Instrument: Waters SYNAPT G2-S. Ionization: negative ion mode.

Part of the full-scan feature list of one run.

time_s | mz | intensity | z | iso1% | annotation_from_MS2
243 | 829.212 | 4.6e3 | - | - |
243 | 245.139 | 4.2e3 | - | - |
243 | 263.089 | 3.9e3 | - | - |
243 | 197.118 | 3.6e3 | - | - |
243 | 119.050 | 3.4e3 | - | - |
243 | 311.147 | 3.2e3 | - | - |
243 | 229.144 | 2.9e3 | - | - |
246 | 425.143 | 1.0e5 | - | - | C20H25O10-
246 | 204.066 | 9.3e4 | - | - | C11H10NO3-
246 | 175.024 | 2.0e4 | 1 | 7 |
246 | 479.226 | 9.2e3 | - | - |
246 | 479.115 | 4.0e3 | - | - |
251 | 401.179 | 4.1e3 | - | - |
251 | 373.149 | 3.3e3 | - | - |
251 | 227.128 | 2.9e3 | - | - |
251 | 477.231 | 2.8e3 | - | - |
254 | 217.017 | 4.4e4 | 1 | 7 | C8H9O5S-
254 | 469.073 | 2.9e4 | - | - |
254 | 287.149 | 8.1e3 | 1 | 17 |
254 | 273.043 | 5.2e3 | - | - |
254 | 137.061 | 5.1e3 | - | - |
254 | 405.175 | 4.4e3 | - | - |
259 | 447.185 | 1.9e4 | 1 | 22 |
259 | 265.107 | 1.3e4 | - | - |
259 | 469.167 | 5.6e3 | - | - |
259 | 375.164 | 3.7e3 | 1 | 15 |
259 | 343.085 | 3.1e3 | - | - |
263 | 345.154 | 1.5e5 | 1 | 16 |
263 | 485.164 | 8.6e4 | - | - |
263 | 413.142 | 9.5e3 | - | - |
263 | 425.216 | 7.8e3 | - | - |
263 | 241.107 | 5.2e3 | - | - |
266 | 187.097 | 1.9e5 | - | - | Azelaic acid, C9H16O4 [M-H]-
266 | 433.206 | 7.8e3 | - | - |
266 | 210.082 | 6.6e3 | - | - |
266 | 489.196 | 6.1e3 | - | - |
266 | 169.087 | 5.1e3 | - | - |
266 | 277.066 | 5.1e3 | - | - |
266 | 425.143 | 4.2e3 | - | - |
266 | 431.190 | 3.8e3 | 1 | 21 |
266 | 257.102 | 3.1e3 | - | - |
271 | 385.184 | 6.7e3 | - | - |
271 | 373.149 | 6.5e3 | 1 | 20 |
271 | 183.102 | 4.7e3 | - | - |
271 | 219.063 | 4.2e3 | - | - |
274 | 449.201 | 9.3e3 | 1 | 20 |
274 | 481.242 | 8.7e3 | - | - |
274 | 385.148 | 6.6e3 | - | - |
274 | 153.092 | 6.0e3 | - | - |
274 | 389.143 | 5.8e3 | - | - |
274 | 396.111 | 5.4e3 | 1 | 30 |
274 | 243.123 | 4.4e3 | - | - |
274 | 475.216 | 4.1e3 | - | - |
274 | 445.188 | 3.6e3 | 1 | 30 |
279 | 345.154 | 3.6e6 | 1 | 16 | C16H25O8-
279 | 269.150 | 7.8e5 | 1 | 12 | C13H21N2O4-
279 | 637.292 | 4.7e4 | - | - |
279 | 389.090 | 2.6e4 | - | - |
279 | 361.149 | 1.6e4 | 1 | 20 |
279 | 251.139 | 1.6e4 | - | - |
279 | 145.062 | 1.5e4 | - | - |
279 | 127.051 | 7.7e3 | - | - |
279 | 285.133 | 5.3e3 | - | - |
279 | 327.143 | 5.1e3 | - | - |
279 | 370.076 | 4.7e3 | - | - |
279 | 489.139 | 4.0e3 | 1 | 29 |
279 | 411.200 | 3.8e3 | - | - |
283 | 405.175 | 3.5e5 | 1 | 16 | C18H29O10-
283 | 485.164 | 5.1e4 | - | - |
283 | 427.157 | 2.6e4 | 1 | 20 |
283 | 361.185 | 1.2e4 | - | - |
283 | 445.205 | 6.7e3 | 1 | 22 |
283 | 795.298 | 6.2e3 | - | - |
283 | 246.074 | 6.2e3 | 2 | 25 |
283 | 465.107 | 3.5e3 | - | - |
283 | 495.221 | 2.9e3 | - | - |
288 | 245.139 | 5.4e4 | - | - | C12H21O5-
288 | 267.121 | 1.5e4 | 1 | 15 | C12H20NaO5-
288 | 368.079 | 9.8e3 | - | - |
288 | 425.143 | 9.0e3 | - | - |
288 | 227.128 | 7.9e3 | - | - |
288 | 429.211 | 6.9e3 | - | - |
288 | 285.169 | 2.8e3 | - | - |
291 | 363.164 | 8.2e3 | 1 | 18 |
291 | 385.167 | 6.7e3 | 1 | 24 |
295 | 201.022 | 9.6e3 | - | - |
295 | 203.128 | 7.4e3 | - | - |
295 | 521.185 | 5.1e3 | - | - |
295 | 444.071 | 4.3e3 | - | - |
295 | 273.170 | 3.8e3 | - | - |
295 | 549.115 | 3.0e3 | - | - |
295 | 403.112 | 2.8e3 | - | - |
299 | 345.154 | 1.0e6 | 1 | 14 | C16H25O8-
299 | 413.141 | 5.3e4 | 1 | 17 |
299 | 383.151 | 2.5e4 | 1 | 20 |
299 | 217.017 | 9.2e3 | - | - |
299 | 433.205 | 8.6e3 | 1 | 22 |
299 | 481.128 | 5.8e3 | 1 | 25 |
299 | 616.277 | 3.4e3 | - | - |
308 | 389.089 | 1.3e5 | 1 | 17 |
308 | 411.071 | 2.1e4 | - | - |
308 | 199.097 | 8.2e3 | - | - |
308 | 543.278 | 5.0e3 | - | - |
308 | 185.118 | 3.0e3 | - | - |
311 | 283.118 | 1.3e4 | - | - |
311 | 513.231 | 5.2e3 | 1 | 28 |
311 | 477.211 | 3.3e3 | - | - |
316 | 345.154 | 2.2e5 | 1 | 15 |
316 | 413.140 | 1.9e4 | - | - |
319 | 477.101 | 5.8e5 | 1 | 20 |
319 | 499.083 | 1.1e5 | 1 | 21 |
319 | 243.123 | 5.3e4 | 1 | 13 | C12H19O5-
319 | 425.179 | 5.0e4 | 1 | 20 |
319 | 199.133 | 1.9e4 | - | - |
319 | 265.105 | 1.8e4 | 1 | 12 |
319 | 455.153 | 1.3e4 | 1 | 23 |
319 | 301.070 | 1.1e4 | 1 | 17 |
319 | 567.070 | 1.0e4 | 1 | 30 |
319 | 577.024 | 5.6e3 | 1 | 36 |
319 | 576.017 | 5.3e3 | - | - |
319 | 635.056 | 4.1e3 | - | - |
319 | 355.101 | 3.0e3 | - | - |
323 | 263.127 | 7.5e3 | - | - |
323 | 413.215 | 3.2e3 | - | - |
328 | 229.017 | 1.3e4 | 1 | 8 | C9H9O5S-
328 | 245.048 | 8.2e3 | - | - |
328 | 198.113 | 5.7e3 | - | - |
328 | 112.985 | 4.3e3 | - | - |
331 | 385.185 | 7.7e3 | - | - |
336 | 409.185 | 1.7e4 | - | - |
336 | 383.169 | 1.4e4 | 1 | 18 |
336 | 197.081 | 1.3e4 | - | - |
336 | 405.174 | 1.1e4 | - | - |
336 | 219.063 | 7.2e3 | - | - |
336 | 285.042 | 5.2e3 | - | - |
336 | 413.162 | 3.5e3 | - | - |
336 | 153.092 | 3.5e3 | - | - |
339 | 273.170 | 1.4e4 | 1 | 12 |
339 | 539.246 | 6.6e3 | - | - |
339 | 541.262 | 3.8e3 | - | - |
339 | 341.157 | 2.9e3 | - | - |
344 | 439.159 | 7.7e5 | 1 | 19 | C21H27O10-
344 | 461.141 | 1.3e5 | 1 | 18 |
344 | 339.107 | 5.5e4 | - | - |
344 | 543.278 | 5.0e4 | - | - |
344 | 199.097 | 2.6e4 | - | - | C10H15O4-
344 | 407.094 | 6.9e3 | - | - |
344 | 274.111 | 3.2e3 | - | - |
344 | 383.133 | 2.8e3 | - | - |
348 | 445.188 | 1.3e4 | - | - |
348 | 449.200 | 1.2e4 | 1 | 16 |
348 | 377.180 | 1.0e4 | - | - |
348 | 473.144 | 8.5e3 | - | - |
351 | 383.169 | 2.3e4 | - | - |
351 | 243.123 | 1.7e4 | - | - |
351 | 221.079 | 1.3e4 | 1 | 10 |
351 | 155.108 | 1.1e4 | - | - |
351 | 385.149 | 1.1e4 | - | - |
351 | 401.144 | 9.0e3 | 1 | 22 |
351 | 265.106 | 7.0e3 | - | - |
351 | 225.113 | 3.2e3 | - | - |
351 | 423.124 | 3.1e3 | - | - |
356 | 347.170 | 3.2e4 | - | - |
356 | 473.237 | 3.2e4 | - | - |
356 | 363.165 | 1.3e4 | - | - |
356 | 163.076 | 6.2e3 | - | - |
356 | 415.157 | 2.8e3 | - | - |
360 | 198.113 | 2.0e4 | - | - |
360 | 213.022 | 1.1e4 | - | - |
360 | 245.139 | 7.6e3 | - | - |
360 | 409.147 | 6.7e3 | 1 | 25 |
360 | 287.149 | 5.3e3 | - | - |
360 | 391.159 | 2.8e3 | - | - |
364 | 541.263 | 4.8e5 | 1 | 25 |
364 | 387.165 | 3.0e4 | 1 | 20 |
364 | 609.250 | 2.3e4 | 1 | 29 |
364 | 413.216 | 2.1e4 | 1 | 22 |
364 | 345.154 | 1.8e4 | 1 | 16 |
364 | 363.202 | 5.4e3 | - | - |
364 | 528.287 | 4.5e3 | - | - |
364 | 447.220 | 4.0e3 | - | - |
364 | 563.246 | 3.7e3 | - | - |
364 | 185.118 | 2.8e3 | - | - |
368 | 445.206 | 4.1e4 | 1 | 23 |
368 | 439.159 | 3.9e4 | 1 | 23 |
368 | 317.123 | 2.6e4 | - | - |
368 | 281.102 | 1.9e4 | - | - |
368 | 269.175 | 1.9e4 | - | - |
368 | 237.113 | 6.8e3 | - | - |
368 | 427.157 | 4.5e3 | - | - |
368 | 425.143 | 3.4e3 | 1 | 15 |
368 | 285.133 | 3.2e3 | - | - |
373 | 383.152 | 1.3e5 | 1 | 17 |
373 | 201.113 | 7.2e4 | 1 | 9 | C10H17O4-
373 | 167.107 | 6.3e4 | - | - |
373 | 411.200 | 4.6e4 | 1 | 21 |
373 | 387.201 | 3.1e4 | 1 | 19 |
373 | 431.226 | 1.7e4 | 1 | 22 |
373 | 246.074 | 1.6e4 | 2 | 19 |
373 | 464.299 | 1.5e4 | - | - |
